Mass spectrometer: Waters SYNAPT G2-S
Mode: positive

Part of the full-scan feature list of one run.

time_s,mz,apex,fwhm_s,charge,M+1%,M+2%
9,293.858,1.1e2,13,-,-,-
10,183.107,3.4e2,17,-,-,-
13,317.051,2.4e2,15,-,-,-
16,142.962,3.7e2,13,-,-,-
16,158.957,2.4e2,28,-,-,-
18,183.110,2.3e2,16,-,-,-
18,110.002,1.8e2,13,-,-,-
18,157.998,1.6e2,12,-,-,-
18,112.960,1.2e2,15,-,-,-
18,225.909,1.1e2,11,-,-,-
19,219.897,1.8e2,29,-,-,-
19,156.885,1.5e2,13,-,-,-
19,194.934,1.3e2,14,-,-,-
21,181.104,3.0e2,12,-,-,-
21,196.907,2.2e2,8,-,-,-
21,391.265,2.0e2,13,-,-,-
21,141.929,1.9e2,29,-,-,-
21,88.975,1.8e2,23,-,-,-
21,269.876,1.7e2,15,-,-,-
21,357.847,1.2e2,12,-,-,-
21,183.959,1.1e2,10,-,-,-
22,309.938,2.1e2,28,-,-,-
22,368.275,1.7e2,14,-,-,-
22,86.012,1.4e2,9,-,-,-
22,179.103,1.4e2,16,-,-,-
23,92.960,3.9e2,10,-,-,-
24,284.296,4.3e2,21,-,-,-
24,117.929,2.9e2,6,-,-,-
24,382.279,2.1e2,13,-,-,-
24,284.242,1.6e2,12,-,-,-
24,142.957,1.6e2,9,-,-,-
24,111.085,1.5e2,26,-,-,-
24,144.987,1.4e2,10,-,-,-
25,201.885,3.9e2,11,-,-,-
25,183.926,9.3e1,12,-,-,-
28,156.036,2.8e2,10,-,-,-
28,191.915,1.6e2,22,-,-,-
28,152.977,1.5e2,19,-,-,-
29,208.943,2.6e2,14,-,-,-
29,280.872,1.5e2,11,-,-,-
29,120.005,1.3e2,18,-,-,-
29,70.934,1.1e2,13,-,-,-
31,109.963,1.9e2,11,-,-,-
31,168.008,1.8e2,10,-,-,-
32,194.114,2.5e2,35,-,-,-
32,384.271,2.0e2,10,-,-,-
32,173.926,7.6e1,9,-,-,-
33,284.238,2.6e2,9,-,-,-
33,144.977,1.8e2,11,-,-,-
33,105.027,1.3e2,7,-,-,-
34,151.916,3.7e2,7,-,-,-
34,177.124,2.5e2,57,-,-,-
34,290.858,1.2e2,10,-,-,-
35,258.885,3.7e2,33,-,-,-
35,236.936,2.7e2,9,-,-,-
35,156.958,2.1e2,16,-,-,-
35,222.955,1.4e2,15,-,-,-
35,179.059,1.3e2,32,-,-,-
35,138.980,1.1e2,24,-,-,-
37,166.954,2.4e2,22,-,-,-
37,233.911,1.6e2,11,-,-,-
37,295.838,1.5e2,9,-,-,-
37,158.092,1.1e2,7,-,-,-
37,103.950,6.8e1,8,-,-,-
38,174.145,2.4e2,6,-,-,-
38,195.998,2.2e2,12,-,-,-
38,70.935,1.9e2,9,-,-,-
38,78.978,1.7e2,16,-,-,-
38,150.909,1.5e2,9,-,-,-
38,222.123,1.5e2,12,-,-,-
38,194.939,8.6e1,20,-,-,-
38,133.095,6.1e1,14,-,-,-
41,172.128,2.2e2,6,-,-,-
41,293.108,1.6e2,22,-,-,-
41,232.891,1.0e2,10,-,-,-
41,368.277,9.4e1,8,-,-,-
42,134.936,2.9e2,22,-,-,-
42,303.886,1.8e2,19,-,-,-
42,430.254,1.3e2,20,-,-,-
43,122.053,2.4e2,9,-,-,-
43,197.124,2.3e2,12,-,-,-
43,116.023,1.5e2,14,-,-,-
43,177.944,1.2e2,9,-,-,-
44,125.980,2.9e2,17,-,-,-
44,347.823,9.9e1,6,-,-,-
44,86.012,9.6e1,15,-,-,-
46,104.003,4.3e2,6,-,-,-
46,173.866,1.5e2,10,-,-,-
46,193.913,1.4e2,19,-,-,-
47,261.906,2.6e2,18,-,-,-
47,138.966,2.2e2,19,-,-,-
47,116.971,2.1e2,25,-,-,-
47,182.186,1.7e2,26,-,-,-
47,125.956,1.3e2,15,-,-,-
48,222.957,2.0e2,20,-,-,-
48,112.965,1.7e2,6,-,-,-
48,140.990,1.7e2,16,-,-,-
48,168.949,1.7e2,9,-,-,-
48,208.940,1.7e2,23,-,-,-
48,186.898,1.3e2,11,-,-,-
49,193.926,3.1e2,37,-,-,-
49,98.964,2.2e2,37,-,-,-
49,95.968,2.2e2,8,-,-,-
49,391.269,2.0e2,11,-,-,-
49,281.101,1.6e2,12,-,-,-
49,396.799,9.8e1,17,-,-,-
50,230.890,4.6e2,10,-,-,-
50,142.958,3.9e2,10,-,-,-
50,199.146,1.3e2,11,-,-,-
50,219.893,1.2e2,12,-,-,-
50,173.928,1.2e2,11,-,-,-
53,184.881,2.2e2,11,-,-,-
53,141.929,1.7e2,17,-,-,-
53,140.063,1.6e2,14,-,-,-
53,275.887,1.4e2,9,-,-,-
53,140.087,1.2e2,14,-,-,-
53,260.881,8.4e1,19,-,-,-
54,167.912,1.8e2,11,-,-,-
54,183.090,1.3e2,11,-,-,-
54,193.158,1.2e2,12,-,-,-
56,192.936,2.6e2,17,-,-,-
56,207.983,1.3e2,16,-,-,-
56,191.914,1.3e2,16,-,-,-
56,185.889,1.2e2,27,-,-,-
56,194.003,7.8e1,12,-,-,-
57,183.109,3.5e2,24,-,-,-
57,173.074,2.0e2,9,-,-,-
57,229.139,1.9e2,69,-,-,-
57,181.981,1.7e2,11,-,-,-
58,241.882,4.1e2,15,-,-,-
58,179.913,2.9e2,6,-,-,-
58,101.958,2.4e2,15,-,-,-
58,242.885,1.8e2,16,-,-,-
58,272.874,1.3e2,12,-,-,-
59,250.954,1.8e2,6,-,-,-
59,301.081,1.8e2,12,-,-,-
59,272.879,1.4e2,24,-,-,-
59,154.986,1.4e2,37,-,-,-
60,247.892,2.9e2,9,-,-,-
60,95.967,2.8e2,33,-,-,-
60,126.982,2.6e2,12,-,-,-
60,135.074,1.9e2,31,-,-,-
60,131.075,1.4e2,21,-,-,-
62,273.889,1.3e2,8,-,-,-
63,100.925,4.6e2,14,-,-,-
63,110.002,3.2e2,9,-,-,-
63,145.030,2.1e2,56,-,-,-
63,115.970,7.8e1,9,-,-,-
66,127.974,3.8e2,18,-,-,-
66,130.002,1.8e2,28,-,-,-
66,311.202,1.4e2,11,-,-,-
66,202.892,1.2e2,11,-,-,-
67,140.996,2.9e2,17,-,-,-
67,163.036,1.6e2,11,-,-,-
67,160.959,1.4e2,13,-,-,-
69,181.105,3.0e2,16,-,-,-
69,96.965,1.8e2,21,-,-,-
69,93.967,1.1e2,17,-,-,-
70,154.977,3.5e2,13,-,-,-
70,268.906,2.1e2,10,-,-,-
70,204.115,2.0e2,16,-,-,-
70,272.882,1.4e2,8,-,-,-
70,178.903,6.5e1,9,-,-,-
71,413.274,2.7e2,20,-,-,-
71,309.940,1.1e2,17,-,-,-
71,296.907,9.0e1,20,-,-,-
72,209.927,3.6e2,11,-,-,-
72,140.961,2.8e2,22,-,-,-
74,85.022,2.6e2,7,-,-,-
74,102.085,2.3e2,10,-,-,-
74,138.958,2.1e2,41,-,-,-
75,171.144,4.1e2,11,-,-,-
75,312.327,4.1e2,18,-,-,-
75,281.100,2.8e2,16,-,-,-
75,99.962,2.4e2,37,-,-,-
75,131.944,1.8e2,13,-,-,-
75,127.949,1.3e2,12,-,-,-
75,70.935,1.1e2,25,-,-,-
78,149.018,4.0e2,18,-,-,-
78,170.091,2.2e2,15,-,-,-
78,174.123,1.2e2,11,-,-,-
78,295.088,1.1e2,15,-,-,-
78,168.992,7.0e1,9,-,-,-
80,118.080,2.6e2,14,-,-,-
80,384.270,2.4e2,17,-,-,-
80,179.102,1.8e2,13,-,-,-
80,152.976,1.1e2,20,-,-,-
81,192.156,4.3e2,26,-,-,-
81,114.963,2.2e2,11,-,-,-
81,192.934,1.2e2,12,-,-,-
82,95.965,3.3e2,11,-,-,-
82,166.954,2.8e2,5,-,-,-
82,181.105,2.7e2,13,-,-,-
82,78.978,2.0e2,32,-,-,-
82,156.957,1.6e2,19,-,-,-
82,168.009,1.1e2,20,-,-,-
82,156.070,1.1e2,11,-,-,-
84,190.930,4.6e2,10,-,-,-
84,194.117,2.2e2,19,-,-,-
85,130.960,2.2e2,22,-,-,-
